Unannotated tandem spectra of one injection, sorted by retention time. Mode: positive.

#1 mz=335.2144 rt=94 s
(100.0732,177) (147.0452,999) (159.1149,167) (171.1488,225) (172.1519,153)
(188.1762,539) (204.1033,559) (206.1163,317) (282.0311,160) (335.2104,682)

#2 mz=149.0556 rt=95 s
(89.0579,410) (97.9905,769) (105.0325,999) (122.0169,666) (130.0131,692)
(132.0456,513) (138.0290,794)

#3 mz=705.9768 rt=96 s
(293.0626,83) (346.9489,101) (509.2967,81) (582.0272,92) (602.0283,200)
(622.0376,123) (644.0082,999) (645.0254,99) (688.9948,85) (705.9715,474)

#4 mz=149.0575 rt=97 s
(105.0300,106) (122.0585,54) (126.0317,67) (130.0819,50) (140.9464,48)
(146.0272,60) (149.0593,999)

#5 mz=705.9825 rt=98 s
(88.1104,188) (266.0681,108) (557.9545,116) (602.0286,257) (622.0333,235)
(640.9319,102) (644.0065,999) (644.9534,141) (645.0164,199) (705.9868,216)

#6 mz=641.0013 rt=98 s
(268.9846,104) (336.2252,154) (337.0091,104) (393.9720,118) (429.2090,143)
(522.0015,157) (602.0256,621) (619.9579,126) (639.3290,235) (640.9997,999)

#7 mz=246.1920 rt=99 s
(85.1007,42) (86.0957,999) (87.0856,37) (87.0990,138) (148.0862,45)
(158.0018,49) (177.0180,42) (199.1734,65) (225.9470,37) (243.0392,39)

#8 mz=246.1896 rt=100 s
(86.0957,999) (87.0981,74) (129.1357,63) (132.0640,63) (137.0349,67)
(201.0275,74) (204.0216,63) (205.0104,128) (219.0130,63) (222.1431,78)

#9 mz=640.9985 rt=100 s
(149.0668,118) (183.1497,129) (270.0121,118) (429.1875,214) (518.0092,229)
(582.0176,170) (586.4522,144) (602.0250,719) (639.3412,343) (641.0004,999)

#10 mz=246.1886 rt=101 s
(86.0952,999) (97.0486,46) (132.1011,52) (156.0863,47) (158.0186,44)
(199.1812,110) (200.1458,61) (205.0068,46) (239.0814,61) (246.1866,139)

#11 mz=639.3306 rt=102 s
(246.9193,307) (252.1401,274) (332.1460,351) (429.2001,467) (430.2008,280)
(499.9972,269) (527.2514,423) (602.0244,593) (603.0339,198) (639.3351,999)

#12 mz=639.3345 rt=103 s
(169.1333,193) (269.9400,223) (289.9948,199) (429.1984,361) (458.0072,259)
(526.2540,223) (527.2520,217) (582.0150,193) (602.0221,999) (639.3366,788)

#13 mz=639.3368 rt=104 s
(183.1509,497) (195.1166,226) (211.1487,198) (429.1921,520) (514.3193,198)
(518.0009,203) (534.6226,221) (582.0167,244) (602.0196,999) (639.3335,387)

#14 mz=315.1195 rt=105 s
(105.0327,134) (109.0307,64) (114.0546,62) (116.0740,112) (130.9803,62)
(149.0589,999) (150.0615,140) (189.0474,56) (249.0527,62) (268.9467,60)

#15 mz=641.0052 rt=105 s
(195.1055,239) (235.0972,198) (399.0545,156) (429.1943,650) (523.6213,208)
(526.2507,411) (562.0161,151) (602.0168,297) (639.3229,786) (641.0005,999)

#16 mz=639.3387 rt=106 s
(216.0271,165) (337.1117,281) (429.2021,310) (435.9705,223) (499.0508,170)
(526.2524,320) (602.0264,931) (603.0258,281) (623.9861,194) (639.3359,999)

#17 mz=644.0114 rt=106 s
(247.9276,16) (480.1109,13) (483.7583,12) (520.0192,19) (537.9792,12)
(540.0137,18) (602.0156,22) (640.9996,106) (641.5001,30) (644.0125,999)

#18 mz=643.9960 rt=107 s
(393.9764,182) (401.9345,199) (416.9931,174) (455.9945,187) (602.0201,597)
(603.0293,278) (622.0356,224) (641.0037,999) (641.4940,340) (642.1195,166)

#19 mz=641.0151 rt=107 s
(183.1507,232) (332.1465,392) (429.2015,387) (435.9934,309) (540.1459,220)
(541.9971,268) (562.0233,280) (597.9843,357) (602.0244,999) (639.3253,844)

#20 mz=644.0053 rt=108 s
(284.0873,16) (307.9883,16) (509.9781,19) (572.5812,17) (602.0217,102)
(640.3338,22) (641.0056,132) (641.5135,78) (641.7268,19) (644.0090,999)

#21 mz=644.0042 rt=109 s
(245.1167,45) (246.9173,47) (285.0518,33) (396.0486,31) (437.9800,35)
(519.9963,38) (602.0222,157) (603.0256,49) (641.0120,242) (644.0090,999)

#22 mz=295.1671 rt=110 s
(86.0947,57) (91.0521,70) (127.0846,62) (135.1164,62) (136.0760,999)
(199.1023,92) (210.9517,57) (236.1354,60) (278.9178,62) (293.1977,114)

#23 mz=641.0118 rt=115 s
(138.0518,258) (139.0163,250) (345.8627,266) (449.1653,290) (582.0215,282)
(602.0185,999) (602.9863,322) (622.0316,564) (634.1889,290) (639.3423,540)

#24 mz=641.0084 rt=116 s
(186.9633,177) (238.0373,177) (393.9641,301) (518.0018,330) (582.0021,215)
(597.9578,182) (601.9119,182) (602.0287,999) (603.0184,287) (641.0045,970)

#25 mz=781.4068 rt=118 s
(187.1074,854) (199.1064,217) (201.1250,137) (229.1189,233) (355.1995,381)
(356.2050,135) (367.1983,296) (553.3003,203) (595.3059,244) (781.4082,999)

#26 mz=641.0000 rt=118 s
(330.0592,112) (330.1996,236) (474.0066,143) (517.9877,99) (519.0012,106)
(582.0145,96) (602.0240,436) (622.0174,200) (637.9792,213) (641.0074,999)

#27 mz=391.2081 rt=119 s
(181.0975,194) (187.1071,999) (188.1076,127) (199.1099,205) (229.1155,309)
(233.1202,118) (355.1949,131) (360.0188,125) (367.1965,447) (368.2010,151)

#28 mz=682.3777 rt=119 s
(141.1016,180) (169.0984,267) (195.1057,125) (217.1220,226) (266.1629,113)
(298.1735,171) (377.2141,139) (612.3409,113) (622.0273,183) (682.3851,999)

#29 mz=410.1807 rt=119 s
(99.0476,105) (130.0543,88) (179.0525,100) (274.1111,97) (296.1297,168)
(320.6927,233) (326.1121,88) (341.2473,105) (351.6623,100) (410.1808,999)

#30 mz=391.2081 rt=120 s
(171.1094,92) (181.0965,160) (187.1074,999) (201.1249,311) (202.1279,63)
(229.1215,205) (278.1513,101) (367.1603,79) (367.1980,407) (368.2009,80)

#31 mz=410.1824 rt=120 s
(110.0737,102) (236.0717,99) (239.1108,115) (243.0846,104) (274.0898,117)
(296.1264,141) (320.6859,143) (388.6763,107) (402.2236,104) (410.1805,999)

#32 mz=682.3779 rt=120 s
(169.0939,198) (170.0915,92) (197.1268,111) (217.1182,125) (252.9738,92)
(283.1268,102) (318.1677,116) (365.1332,130) (613.3514,97) (682.3764,999)

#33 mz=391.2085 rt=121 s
(141.1015,47) (171.1105,55) (181.0992,56) (187.1075,999) (188.1080,62)
(199.1072,115) (201.1236,161) (229.1189,187) (270.1457,55) (367.1940,143)

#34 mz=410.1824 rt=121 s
(159.1105,76) (213.1147,66) (239.0993,66) (274.1068,96) (296.1385,62)
(320.7054,116) (330.1237,74) (360.6546,73) (379.1324,73) (410.1819,999)

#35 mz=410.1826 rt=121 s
(156.0774,53) (281.0842,48) (296.1280,185) (320.6932,58) (325.1237,48)
(352.1536,51) (388.1681,56) (388.6793,48) (393.2039,94) (410.1842,999)

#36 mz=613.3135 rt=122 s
(143.0912,143) (155.0824,177) (157.0974,240) (196.1171,162) (258.1436,152)
(416.2151,240) (535.7598,146) (598.3295,252) (611.3423,318) (613.3151,999)

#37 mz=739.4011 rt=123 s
(204.0898,121) (274.1313,163) (298.1738,239) (371.2004,426) (382.0150,239)
(395.2149,157) (567.3137,142) (611.3421,198) (622.0306,293) (739.3969,999)

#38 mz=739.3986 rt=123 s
(195.1159,189) (371.1915,929) (372.2115,212) (395.2358,186) (523.2849,236)
(590.6891,153) (611.3295,382) (622.0198,252) (644.0124,186) (739.3983,999)

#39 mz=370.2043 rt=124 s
(129.0678,550) (143.0834,463) (204.9736,521) (207.0675,478) (217.1153,637)
(243.9392,550) (297.9874,999) (306.1752,507) (349.9864,550) (360.0259,507)

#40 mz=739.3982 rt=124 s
(274.1346,185) (294.1829,295) (371.1939,689) (377.2173,361) (395.2285,221)
(396.2352,179) (523.2897,212) (611.3453,546) (622.0273,227) (739.3993,999)

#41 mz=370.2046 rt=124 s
(101.0706,362) (217.1128,999) (266.1895,326) (288.1582,376) (290.9399,282)
(297.1634,572) (318.6772,290) (349.0094,348) (358.0091,348) (368.2372,326)

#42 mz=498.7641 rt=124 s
(131.0792,200) (201.1197,115) (217.1145,146) (286.1790,99) (387.2170,109)
(419.6876,115) (419.7252,999) (420.2276,453) (484.2822,157) (498.7632,123)

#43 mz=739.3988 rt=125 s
(171.1105,131) (195.1159,131) (270.1580,134) (294.1808,163) (371.1958,302)
(395.2289,158) (611.3451,284) (612.3480,187) (622.0270,134) (739.4018,999)

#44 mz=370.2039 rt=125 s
(76.0415,386) (110.0738,443) (214.9866,368) (217.1138,405) (247.9372,547)
(294.1951,368) (297.1711,999) (320.6838,396) (338.9990,434) (358.0091,452)

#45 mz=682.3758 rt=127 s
(169.1321,103) (186.0740,52) (217.1166,151) (252.1354,72) (270.1434,90)
(314.1709,999) (315.1755,77) (375.1746,46) (510.2913,53) (682.3759,308)

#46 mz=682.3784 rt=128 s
(169.1284,90) (217.1172,397) (252.1315,150) (270.1447,161) (314.1715,999)
(315.1756,307) (316.1743,65) (510.2881,92) (511.3018,71) (682.3805,478)

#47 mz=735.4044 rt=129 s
(169.0970,193) (266.1493,218) (274.1437,114) (294.1823,90) (365.2186,150)
(371.1490,83) (371.1927,739) (372.1976,97) (664.3690,120) (735.4037,999)

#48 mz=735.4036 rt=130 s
(169.0972,161) (195.1108,40) (266.1497,179) (274.1391,140) (294.1760,40)
(337.2252,100) (365.2199,71) (371.1933,578) (372.1953,109) (735.4041,999)

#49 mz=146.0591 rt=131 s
(99.0407,64) (104.0483,73) (111.0231,64) (117.0043,70) (122.0204,135)
(127.0460,85) (128.0443,96) (129.0321,73) (133.9803,66) (146.0599,999)

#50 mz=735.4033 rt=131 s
(141.1017,123) (169.0978,259) (266.1499,166) (274.1423,228) (294.1803,116)
(337.2220,123) (365.2179,129) (371.1933,861) (372.1925,184) (735.4016,999)

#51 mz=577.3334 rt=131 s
(169.0979,495) (195.1130,74) (213.1232,999) (266.1515,218) (293.0094,97)
(294.1850,119) (337.2265,97) (355.2032,90) (365.2184,198) (577.3396,608)

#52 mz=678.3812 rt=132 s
(141.1025,238) (169.0958,280) (195.1115,58) (217.1188,319) (266.1502,255)
(267.1841,65) (314.1696,999) (315.1742,160) (337.2209,100) (678.3846,874)

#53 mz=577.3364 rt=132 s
(141.1022,288) (169.0974,205) (213.1234,638) (214.1227,81) (266.1483,241)
(267.1677,90) (293.0070,109) (365.2192,300) (366.2192,111) (577.3338,999)

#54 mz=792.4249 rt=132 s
(168.0387,218) (204.0863,206) (274.1378,243) (294.1808,292) (371.1944,999)
(664.3691,338) (665.3660,237) (723.3513,138) (729.9330,151) (792.4207,649)

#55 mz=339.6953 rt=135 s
(141.1026,845) (169.0964,786) (169.1353,281) (199.1083,219) (217.1170,999)
(295.1766,225) (296.1619,300) (314.1733,819) (315.1767,258) (338.1031,581)

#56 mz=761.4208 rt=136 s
(138.0563,157) (155.0799,204) (217.1148,217) (314.1704,599) (315.1736,183)
(349.1945,181) (420.2572,172) (448.2599,265) (608.3466,159) (761.4192,999)

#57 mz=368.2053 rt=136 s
(195.1134,162) (196.1166,184) (218.1251,120) (247.9326,115) (266.1951,110)
(294.1789,212) (295.1726,999) (295.6803,142) (307.6868,204) (353.1870,117)

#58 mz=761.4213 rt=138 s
(140.0659,224) (155.0826,227) (169.1356,191) (217.1147,181) (314.1693,514)
(315.1726,251) (319.1527,104) (448.2568,138) (622.0347,128) (761.4173,999)

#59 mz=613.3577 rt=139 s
(197.1250,154) (199.1035,177) (205.0578,90) (217.1246,182) (298.1740,484)
(369.2518,92) (397.2476,151) (398.2382,83) (526.1483,83) (613.3502,999)

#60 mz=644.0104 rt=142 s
(199.1031,58) (204.0867,81) (215.1389,192) (413.2368,73) (602.0380,42)
(640.9960,107) (641.3481,106) (641.5029,57) (642.3483,57) (644.0121,999)

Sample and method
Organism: Homo sapiens
Instrument: impact
Preparation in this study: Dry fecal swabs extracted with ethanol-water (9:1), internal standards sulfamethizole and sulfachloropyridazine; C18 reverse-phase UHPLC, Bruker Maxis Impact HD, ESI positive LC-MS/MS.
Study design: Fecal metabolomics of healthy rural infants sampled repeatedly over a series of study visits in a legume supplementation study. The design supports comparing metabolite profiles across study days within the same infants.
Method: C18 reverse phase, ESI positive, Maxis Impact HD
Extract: ethanol-water (9:1)
Time: day 18
Material: feces
Clinical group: healthy
Study: Malawi Legume Study
Repository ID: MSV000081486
